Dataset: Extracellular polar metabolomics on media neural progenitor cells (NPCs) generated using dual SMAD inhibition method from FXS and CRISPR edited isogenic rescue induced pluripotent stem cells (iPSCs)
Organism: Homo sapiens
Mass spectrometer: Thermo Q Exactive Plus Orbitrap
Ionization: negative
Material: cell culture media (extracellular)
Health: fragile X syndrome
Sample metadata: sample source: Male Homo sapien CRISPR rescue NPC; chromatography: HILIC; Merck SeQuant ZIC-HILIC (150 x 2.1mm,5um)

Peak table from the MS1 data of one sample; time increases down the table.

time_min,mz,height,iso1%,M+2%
8.52,162.030,9.0e4,-,-
8.52,117.045,8.8e4,-,-
8.52,76.003,8.8e4,-,-
8.52,224.056,7.3e4,-,-
8.52,150.055,7.2e4,-,-
8.52,153.029,6.5e4,-,-
8.54,236.056,4.0e5,-,-
8.54,179.034,9.2e4,-,-
8.57,102.018,6.8e4,-,-
8.57,192.066,6.3e4,-,-
8.59,91.029,4.8e5,-,-
8.62,284.099,3.3e5,10,-
8.62,446.152,2.5e5,18,-
8.62,150.022,1.8e5,-,-
8.62,258.071,1.8e5,-,-
8.62,143.070,8.1e4,-,-
8.62,144.029,7.5e4,-,-
8.64,129.031,4.5e5,-,-
8.64,170.996,4.2e5,-,-
8.64,272.087,3.7e5,14,-
8.64,355.978,3.0e5,-,-
8.64,235.072,2.0e5,-,-
8.64,279.998,1.2e5,-,-
8.64,184.007,7.9e4,-,-
8.64,76.990,7.0e4,-,-
8.64,223.024,6.0e4,-,-
8.66,105.037,5.7e5,-,-
8.66,72.008,2.6e5,-,-
8.66,337.968,1.6e5,-,-
8.66,278.999,1.5e5,27,-
8.66,182.012,1.4e5,-,-
8.66,104.030,9.7e4,-,-
8.66,214.048,9.1e4,-,-
8.66,145.990,8.9e4,-,-
8.66,164.001,7.9e4,-,-
8.66,120.995,7.0e4,-,-
8.66,134.016,6.0e4,-,-
8.69,156.029,2.1e5,-,-
8.69,144.014,1.1e5,-,-
8.69,255.070,7.4e4,-,-
8.71,231.060,7.2e5,-,-
8.71,267.012,1.7e5,4,20
8.71,297.022,1.3e5,-,-
8.71,231.018,1.1e5,-,-
8.71,232.084,9.6e4,-,-
8.71,187.097,9.2e4,-,-
8.71,96.044,7.0e4,-,-
8.71,197.092,6.9e4,-,-
8.73,157.086,8.4e4,-,-
8.73,131.090,6.4e4,-,-
8.76,136.039,9.4e4,-,-
8.76,143.070,7.0e4,-,-
8.76,169.061,6.9e4,-,-
8.78,247.039,1.2e5,-,-
8.78,165.077,1.1e5,-,-
8.78,191.093,8.9e4,-,-
8.78,131.081,8.6e4,-,-
8.78,152.034,7.7e4,-,-
8.81,96.044,7.9e4,-,-
8.81,155.045,6.4e4,-,-
8.83,186.040,8.8e4,-,-
8.83,76.990,7.5e4,-,-
8.85,91.029,6.9e5,-,-
8.85,89.013,1.2e5,-,-
8.85,204.088,1.1e5,-,-
8.85,142.040,8.7e4,-,-
8.85,163.049,8.6e4,-,-
8.85,213.077,7.9e4,-,-
8.88,110.035,3.3e5,-,-
8.88,132.029,2.9e5,-,-
8.88,152.045,1.8e5,-,-
8.88,134.071,1.5e5,-,-
8.88,94.982,1.3e5,-,-
8.88,111.055,1.3e5,-,-
8.88,76.003,1.1e5,-,-
8.88,137.046,1.0e5,-,-
8.88,118.003,9.5e4,-,-
8.88,287.912,9.0e4,-,-
8.88,121.032,7.4e4,-,-
8.88,197.092,7.1e4,-,-
8.88,79.956,7.0e4,-,-
8.90,138.030,1.2e5,-,-
8.93,148.014,1.0e5,-,-
8.93,224.023,7.8e4,-,-
8.93,146.024,7.4e4,-,-
8.93,133.991,7.4e4,-,-
8.93,144.029,6.5e4,-,-
8.95,157.013,4.3e5,-,-
8.95,112.015,2.1e5,-,-
8.95,114.027,1.3e5,-,-
8.97,134.035,8.3e5,-,-
8.97,162.066,4.1e5,-,-
8.97,144.056,3.5e5,-,-
8.97,187.062,3.3e5,-,-
8.97,202.073,3.3e5,-,-
8.97,133.040,2.5e5,-,-
8.97,164.046,1.9e5,-,-
8.97,139.050,1.8e5,-,-
8.97,201.077,1.8e5,-,-
8.97,150.030,1.8e5,-,-
8.97,185.082,1.8e5,-,-
8.97,200.093,1.5e5,-,-
8.97,191.057,1.4e5,-,-
8.97,96.055,1.4e5,-,-
8.97,205.072,1.2e5,-,-
8.97,141.066,9.0e4,-,-
8.97,217.072,7.7e4,-,-
8.97,153.055,7.4e4,-,-
8.97,181.050,7.3e4,-,-
8.97,140.964,7.2e4,-,-
8.98,408.957,6.6e4,15,-
9.00,133.050,8.3e5,-,-
9.00,130.040,8.2e5,-,-
9.00,136.050,8.1e5,-,-
9.00,171.067,7.5e5,-,-
9.00,105.045,6.4e5,-,-
9.00,175.062,5.6e5,-,-
9.00,186.078,5.5e5,-,-
9.00,172.062,4.2e5,-,-
9.00,189.077,4.0e5,-,-
9.00,160.051,3.9e5,-,-
9.00,173.046,3.5e5,-,-
9.00,119.024,3.4e5,-,-
9.00,177.077,3.4e5,-,-
9.00,198.078,3.3e5,-,-
9.00,146.035,3.2e5,-,-
9.00,158.046,2.8e5,-,-
9.00,173.082,2.8e5,-,-
9.00,146.071,2.8e5,-,-
9.00,116.024,2.3e5,-,-
9.00,183.067,2.1e5,-,-
9.00,196.062,2.0e5,-,-
9.00,120.019,1.9e5,-,-
9.00,119.060,1.8e5,-,-
9.00,212.094,1.8e5,-,-
9.00,156.056,1.7e5,-,-
9.00,178.061,1.6e5,-,-
9.00,169.051,1.5e5,-,-
9.00,135.019,1.5e5,-,-
9.00,158.035,1.4e5,-,-
9.00,176.057,1.4e5,-,-
9.00,203.093,1.3e5,-,-
9.00,199.061,1.3e5,-,-
9.00,140.045,1.1e5,-,-
9.00,182.046,1.0e5,-,-
9.00,165.066,9.7e4,-,-
9.00,98.035,9.5e4,-,-
9.00,178.072,9.2e4,-,-
9.00,220.083,9.1e4,-,-
9.00,93.044,6.9e4,-,-
9.00,167.057,6.5e4,-,-
9.00,231.100,6.5e4,-,-
9.02,189.040,1.2e5,-,-
9.02,170.081,6.1e4,-,-
9.05,129.031,4.8e5,-,-
9.05,143.070,8.3e4,-,-
9.05,150.055,6.3e4,-,-
9.07,286.912,4.9e5,-,-
9.07,74.992,3.9e5,-,-
9.07,288.909,2.2e5,-,-
9.07,110.974,1.4e5,-,-
9.07,209.934,1.1e5,-,-
9.07,260.024,9.7e4,-,-
9.07,110.043,8.7e4,-,-
9.07,135.066,7.8e4,-,-
9.07,150.041,6.8e4,-,-
9.07,258.921,6.0e4,-,-
9.08,473.084,6.5e4,19,13
9.12,210.931,4.5e5,-,-
9.12,190.017,4.4e5,-,-
9.12,274.105,4.1e5,11,-
9.12,363.984,7.7e4,-,-
9.12,117.054,6.6e4,-,-
9.12,253.032,6.6e4,-,-
9.12,268.902,6.5e4,-,-
9.14,296.038,1.3e5,-,-
9.14,176.027,9.0e4,-,-
9.14,185.046,7.2e4,-,-
9.14,125.899,7.0e4,-,-
9.14,121.032,6.9e4,-,-
9.14,182.046,6.2e4,-,-
9.17,221.067,7.7e4,-,-
9.17,199.073,7.6e4,-,-
9.17,163.049,7.4e4,-,-
9.17,167.034,6.5e4,-,-
9.19,121.040,7.1e5,-,-
9.19,147.029,4.1e5,-,-
9.19,94.991,2.3e5,-,-
9.19,212.937,6.3e4,-,-
9.20,364.889,9.1e4,16,-
9.22,149.045,2.8e5,-,-
9.22,123.901,1.7e5,-,-
9.22,162.030,7.7e4,-,-
9.22,132.041,6.1e4,-,-
9.22,175.953,6.1e4,-,-
9.24,74.992,4.1e5,-,-
9.24,180.963,1.2e5,-,-
9.24,152.970,7.8e4,-,-
9.26,90.985,4.1e5,-,-
9.26,88.969,1.3e5,-,-
9.29,75.993,6.9e4,-,-
9.29,134.972,6.7e4,-,-
9.31,94.976,1.6e5,-,-
9.31,133.991,1.3e5,-,-
9.31,166.017,1.2e5,-,-
9.31,177.040,8.2e4,-,-
9.31,114.935,7.9e4,-,-
9.31,153.055,6.3e4,-,-
9.34,91.029,7.4e5,-,-
9.34,133.051,6.2e5,-,-
9.34,108.019,4.2e5,-,-
9.34,150.030,2.1e5,-,-
9.34,120.019,1.8e5,-,-
9.34,161.082,1.6e5,-,-
9.34,205.072,1.4e5,-,-
9.34,132.019,1.4e5,-,-
9.34,134.071,1.3e5,-,-
9.34,138.030,1.2e5,-,-
9.34,135.019,1.1e5,-,-
9.34,76.003,1.1e5,-,-
9.34,135.066,9.9e4,-,-
9.34,110.043,9.6e4,-,-
9.34,199.073,9.5e4,-,-
9.34,180.077,9.0e4,-,-
9.34,140.045,8.7e4,-,-
9.34,100.003,8.4e4,-,-
9.34,176.082,8.1e4,-,-
9.34,118.003,8.1e4,-,-
9.34,153.030,8.0e4,-,-
9.34,213.078,7.8e4,-,-
9.34,313.931,7.6e4,-,-
9.34,136.039,7.4e4,-,-
9.34,151.062,7.3e4,-,-
9.34,93.045,7.3e4,-,-
9.34,122.071,6.7e4,-,-
9.34,120.900,6.6e4,-,-
9.36,259.013,2.1e5,-,-
9.36,138.935,1.1e5,-,-
9.36,140.932,6.8e4,-,-
9.36,94.950,6.7e4,-,-
9.38,145.013,7.3e5,-,-
9.38,102.026,8.5e4,-,-
9.39,473.084,9.8e4,16,-
9.41,133.050,5.5e5,-,-
9.41,203.093,1.2e5,-,-
9.41,156.056,1.2e5,-,-
9.41,217.072,1.1e5,-,-
9.41,165.077,1.0e5,-,-
9.41,149.035,9.3e4,-,-
9.41,185.046,8.6e4,-,-
9.41,155.035,7.1e4,-,-
9.41,134.041,6.8e4,-,-
9.44,239.016,8.4e5,-,-
9.45,120.011,2.1e5,-,-
9.45,167.001,1.0e5,-,-
9.48,193.035,2.0e5,-,-
9.48,260.999,1.7e5,-,-
9.48,241.012,8.4e4,-,-
9.48,148.961,7.2e4,-,-
9.48,240.020,6.1e4,-,-
9.50,172.969,1.2e5,-,-
9.50,120.995,1.1e5,-,-
9.50,135.066,8.5e4,-,-
9.50,132.029,8.4e4,-,-
9.50,176.046,7.7e4,-,-
9.50,163.049,7.0e4,-,-
9.50,156.951,7.0e4,-,-
9.50,89.013,6.9e4,-,-
9.50,176.082,6.5e4,-,-
9.50,199.073,6.3e4,-,-
9.53,91.029,5.6e5,-,-
9.53,174.066,9.1e4,-,-
9.53,138.030,8.3e4,-,-
9.53,194.996,7.5e4,-,-
9.53,132.019,7.3e4,-,-
9.53,110.043,6.8e4,-,-
9.53,135.019,6.5e4,-,-
9.53,148.990,6.5e4,-,-
9.55,103.002,6.6e5,-,-
9.57,96.976,7.2e5,-,-
9.57,152.001,4.4e5,-,-
9.57,333.060,1.2e5,12,-
9.57,193.090,6.8e4,-,-
9.60,129.031,4.2e5,-,-
9.62,94.976,1.5e5,-,-
9.65,89.013,9.7e4,-,-
9.65,118.003,7.7e4,-,-
9.65,134.972,7.4e4,-,-
9.65,117.054,7.2e4,-,-
9.65,298.990,6.4e4,-,-
9.67,215.032,4.5e5,-,-
9.67,221.012,3.5e5,4,3
9.67,217.029,1.5e5,-,-
9.67,138.952,1.1e5,-,-
9.67,359.120,1.1e5,-,-
9.67,225.985,1.1e5,-,-
9.67,148.006,9.3e4,-,-
9.67,201.037,9.3e4,-,-
9.67,79.956,9.0e4,-,-
9.67,172.949,7.4e4,-,-
9.67,142.040,6.8e4,-,-
9.67,134.041,6.7e4,-,-
9.67,182.046,6.0e4,-,-
9.67,239.023,7.1e4,-,-
9.69,219.036,7.3e4,-,-
9.69,200.986,6.6e4,-,-
9.72,165.018,8.1e5,10,-
9.72,162.959,7.9e4,-,-
9.72,81.033,7.2e4,-,-
9.72,156.066,6.0e4,-,-
9.74,122.975,4.4e5,-,-
9.74,126.018,8.5e4,-,-
9.74,143.070,7.6e4,-,-
9.77,94.976,1.5e5,-,-
9.77,150.041,7.1e4,-,-
9.79,80.964,6.3e5,-,-
9.79,111.044,6.9e4,-,-
9.81,118.040,8.4e5,-,-
9.81,163.062,8.4e5,-,-
9.81,121.040,8.3e5,7,-
9.81,136.050,8.0e5,-,-
9.81,92.024,7.8e5,-,-
9.81,133.050,7.8e5,7,-
9.81,96.976,7.7e5,-,-
9.81,171.067,7.7e5,9,-
9.81,120.056,7.2e5,-,-
9.81,130.040,7.2e5,-,-
9.81,90.008,6.9e5,-,-
9.81,147.067,6.7e5,-,-
9.81,159.067,6.6e5,-,-
9.81,105.045,6.0e5,-,-
9.81,175.062,5.6e5,-,-
9.81,150.066,5.2e5,-,-
9.81,186.078,5.2e5,-,-
9.81,124.050,4.8e5,-,-
9.81,108.019,4.7e5,-,-
9.81,97.028,4.3e5,-,-
9.81,162.066,4.2e5,-,-
9.81,189.077,4.2e5,-,-
9.81,198.078,4.0e5,-,-
9.81,172.062,3.9e5,-,-
9.81,129.031,3.8e5,-,-
9.81,187.062,3.7e5,-,-
9.81,149.046,3.6e5,-,-
9.81,202.073,3.4e5,-,-
9.81,144.056,3.3e5,-,-
9.81,173.046,3.2e5,-,-
9.81,146.071,3.2e5,-,-
9.81,116.024,3.0e5,-,-
9.81,173.082,2.9e5,-,-
9.81,177.077,2.9e5,-,-
9.81,119.024,2.7e5,-,-
9.81,214.073,2.7e5,-,-
9.81,190.073,2.5e5,-,-
9.81,133.040,2.5e5,-,-
9.81,188.057,2.3e5,-,-
9.81,108.055,2.3e5,-,-
9.81,158.046,2.3e5,-,-
9.81,94.003,2.3e5,-,-
9.81,164.046,2.2e5,-,-
9.81,150.030,2.2e5,-,-
9.81,239.140,2.1e5,-,-
9.81,213.089,2.1e5,-,-
9.81,201.077,2.0e5,-,-
9.81,210.078,2.0e5,-,-
9.81,152.045,2.0e5,-,-
9.81,134.071,1.9e5,-,-
9.81,200.057,1.9e5,-,-
9.81,123.019,1.9e5,-,-
9.81,212.094,1.8e5,-,-
9.81,166.061,1.8e5,-,-
9.81,139.050,1.8e5,-,-
9.81,196.062,1.8e5,-,-
9.81,120.019,1.8e5,-,-
9.81,178.061,1.8e5,-,-
9.81,185.082,1.7e5,-,-
9.81,162.077,1.7e5,-,-
9.81,119.060,1.7e5,-,-
9.81,203.093,1.6e5,-,-
9.81,156.056,1.6e5,-,-
9.81,138.030,1.6e5,-,-
9.81,176.057,1.5e5,-,-
9.81,111.055,1.5e5,-,-
9.81,140.045,1.5e5,-,-
9.81,200.093,1.4e5,-,-
9.81,161.082,1.4e5,-,-
9.81,96.055,1.4e5,-,-
9.81,165.077,1.4e5,-,-
9.81,135.066,1.4e5,-,-
9.81,158.035,1.4e5,-,-
9.81,199.073,1.3e5,-,-
9.81,158.071,1.3e5,-,-
9.81,164.082,1.3e5,-,-
9.81,191.093,1.3e5,-,-
9.81,155.035,1.3e5,-,-
9.81,110.043,1.2e5,-,-
9.81,135.019,1.2e5,-,-
9.81,213.078,1.2e5,-,-
9.81,176.046,1.2e5,-,-
9.81,204.088,1.2e5,-,-
